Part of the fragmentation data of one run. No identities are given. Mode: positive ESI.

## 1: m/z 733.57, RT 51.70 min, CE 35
Peak m/z   I(rel)
---------------------
413.12     0.08
453.30     0.08
521.40     0.17
570.47     0.19
571.44     1.00
607.50     0.08
612.03     0.07
645.39     0.09
669.22     0.21
715.52     0.14

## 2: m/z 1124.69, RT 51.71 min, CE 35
Peak m/z   I(rel)
---------------------
994.60     0.09
995.61     0.06
1037.70    0.03
1038.77    0.03
1065.69    1.00
1066.65    0.92
1095.64    0.03
1096.61    0.03
1105.69    0.23
1106.69    0.23

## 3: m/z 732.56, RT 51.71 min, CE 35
Peak m/z   I(rel)
---------------------
552.55     0.09
570.45     1.00

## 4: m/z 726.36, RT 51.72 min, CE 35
Peak m/z   I(rel)
---------------------
389.26     0.05
580.23     0.07
596.45     1.00
609.34     0.11
613.33     0.38
614.42     0.11
624.44     0.05
627.33     0.05
707.70     0.47
708.39     0.26

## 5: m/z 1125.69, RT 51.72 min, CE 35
Peak m/z   I(rel)
---------------------
995.66     0.08
996.63     0.04
1038.69    0.03
1065.95    0.11
1066.68    1.00
1067.64    0.74
1096.65    0.04
1106.68    0.26
1107.72    0.17

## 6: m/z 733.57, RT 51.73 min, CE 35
Peak m/z   I(rel)
---------------------
453.28     0.10
520.46     0.08
521.34     0.14
553.42     0.06
571.29     1.00
588.27     0.10
616.28     0.07
623.55     0.10
669.38     0.15
715.46     0.14

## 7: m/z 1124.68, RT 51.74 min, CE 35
Peak m/z   I(rel)
---------------------
994.63     0.07
995.69     0.07
1037.66    0.03
1038.74    0.04
1065.65    1.00
1066.65    0.90
1095.57    0.03
1096.63    0.03
1105.64    0.23
1106.64    0.24

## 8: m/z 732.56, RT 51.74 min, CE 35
Peak m/z   I(rel)
---------------------
552.68     0.07
569.89     0.15
570.55     1.00
714.49     0.08
715.34     0.04

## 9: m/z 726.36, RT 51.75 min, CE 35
Peak m/z   I(rel)
---------------------
595.60     0.21
596.48     0.87
609.41     0.17
612.84     0.08
613.51     0.17
614.30     0.08
627.38     0.13
628.64     0.05
707.23     0.09
708.15     1.00

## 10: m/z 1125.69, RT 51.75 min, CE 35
Peak m/z   I(rel)
---------------------
995.64     0.05
996.60     0.07
1038.64    0.04
1039.64    0.04
1066.03    0.15
1066.74    0.92
1067.65    1.00
1096.61    0.04
1106.61    0.25
1107.69    0.25

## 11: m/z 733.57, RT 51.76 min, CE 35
Peak m/z   I(rel)
---------------------
321.55     0.15
453.40     0.22
521.30     0.28
522.22     0.13
569.92     0.14
570.70     0.22
571.53     1.00
623.46     0.13
645.55     0.20
715.27     0.29

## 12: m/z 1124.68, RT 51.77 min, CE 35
Peak m/z   I(rel)
---------------------
994.58     0.04
995.60     0.07
1038.67    0.04
1065.64    0.58
1066.64    1.00
1096.55    0.04
1105.64    0.11
1106.61    0.24

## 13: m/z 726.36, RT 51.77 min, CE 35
Peak m/z   I(rel)
---------------------
429.27     0.04
461.21     0.03
596.36     1.00
609.28     0.07
611.12     0.04
613.36     0.13
614.57     0.05
706.96     0.06
708.00     0.51

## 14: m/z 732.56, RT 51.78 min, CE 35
Peak m/z   I(rel)
---------------------
552.49     0.09
570.37     1.00
611.14     0.04
714.28     0.05
715.20     0.03

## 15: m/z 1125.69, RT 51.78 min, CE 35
Peak m/z   I(rel)
---------------------
995.63     0.07
996.71     0.05
1066.61    1.00
1067.64    0.69
1106.68    0.22
1107.71    0.19

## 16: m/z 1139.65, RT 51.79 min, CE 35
Peak m/z   I(rel)
---------------------
1010.46    0.04
1081.56    1.00
1111.64    0.03
1121.60    0.40

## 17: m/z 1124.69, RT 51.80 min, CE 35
Peak m/z   I(rel)
---------------------
994.55     0.05
995.62     0.07
1038.60    0.04
1065.62    0.71
1066.64    1.00
1095.61    0.03
1096.63    0.04
1105.63    0.16
1106.60    0.24

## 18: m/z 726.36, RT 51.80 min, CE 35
Peak m/z   I(rel)
---------------------
469.40     0.24
497.05     0.23
515.55     0.28
613.50     1.00
614.53     0.43
627.44     0.25
628.64     0.37
669.33     0.26
707.23     0.26
708.51     0.29

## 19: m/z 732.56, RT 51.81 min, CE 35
Peak m/z   I(rel)
---------------------
410.81     0.06
453.29     0.05
454.27     0.05
521.23     0.08
552.48     0.15
570.40     1.00
619.60     0.03
620.31     0.04
642.95     0.05
714.53     0.09

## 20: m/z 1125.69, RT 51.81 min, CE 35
Peak m/z   I(rel)
---------------------
995.63     0.06
996.65     0.07
1038.76    0.03
1039.68    0.03
1066.64    0.94
1067.65    1.00
1096.59    0.03
1097.68    0.04
1106.66    0.20
1107.70    0.27

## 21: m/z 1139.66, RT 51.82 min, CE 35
Peak m/z   I(rel)
---------------------
1010.55    0.04
1053.62    0.03
1081.62    1.00
1121.68    0.38

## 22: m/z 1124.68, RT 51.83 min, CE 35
Peak m/z   I(rel)
---------------------
994.64     0.05
995.67     0.07
1038.58    0.04
1065.64    0.72
1066.63    1.00
1095.68    0.03
1096.77    0.04
1105.61    0.16
1106.63    0.25

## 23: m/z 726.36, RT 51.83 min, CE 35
Peak m/z   I(rel)
---------------------
447.31     0.04
596.38     1.00
609.38     0.13
613.34     0.29
614.35     0.05
627.54     0.04
680.23     0.03
707.63     0.35
708.38     0.52

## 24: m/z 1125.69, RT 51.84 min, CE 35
Peak m/z   I(rel)
---------------------
995.50     0.06
996.67     0.09
1039.67    0.05
1066.13    0.16
1066.92    1.00
1067.71    0.98
1097.68    0.05
1106.62    0.18
1107.65    0.34

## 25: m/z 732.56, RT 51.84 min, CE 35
Peak m/z   I(rel)
---------------------
453.34     0.09
513.36     0.03
552.45     0.15
556.05     0.07
570.41     1.00
575.58     0.05
620.41     0.10
714.30     0.06
715.15     0.07

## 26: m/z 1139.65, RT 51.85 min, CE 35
Peak m/z   I(rel)
---------------------
1010.48    0.04
1053.62    0.03
1081.60    1.00
1111.73    0.03
1121.62    0.40

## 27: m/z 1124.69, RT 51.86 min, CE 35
Peak m/z   I(rel)
---------------------
994.60     0.07
995.78     0.06
1037.67    0.03
1038.63    0.03
1065.69    1.00
1066.64    0.87
1095.61    0.03
1096.73    0.04
1105.69    0.23
1106.68    0.23

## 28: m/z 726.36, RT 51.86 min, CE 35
Peak m/z   I(rel)
---------------------
469.47     0.51
470.22     0.17
501.54     0.28
565.08     0.17
606.58     0.22
612.54     0.48
613.60     0.31
614.54     0.23
707.58     1.00
708.55     0.39

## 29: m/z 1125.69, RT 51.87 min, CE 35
Peak m/z   I(rel)
---------------------
995.71     0.06
996.69     0.06
1039.57    0.03
1065.97    0.12
1066.69    1.00
1067.63    0.77
1096.64    0.03
1097.75    0.03
1106.65    0.25
1107.67    0.20

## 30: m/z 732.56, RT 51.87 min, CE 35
Peak m/z   I(rel)
---------------------
325.52     0.04
409.33     0.05
428.52     0.04
520.88     0.13
522.91     0.04
552.45     0.07
570.40     1.00
582.89     0.04
620.55     0.06
714.68     0.13

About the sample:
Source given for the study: Brassica oleracea var. capitata
Acquired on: LTQ-FT (Thermo Fisher Scientific)
Sample: organism: Brassica oleracea var. capitata; treatment: 0t compost; tissue: leaf
Data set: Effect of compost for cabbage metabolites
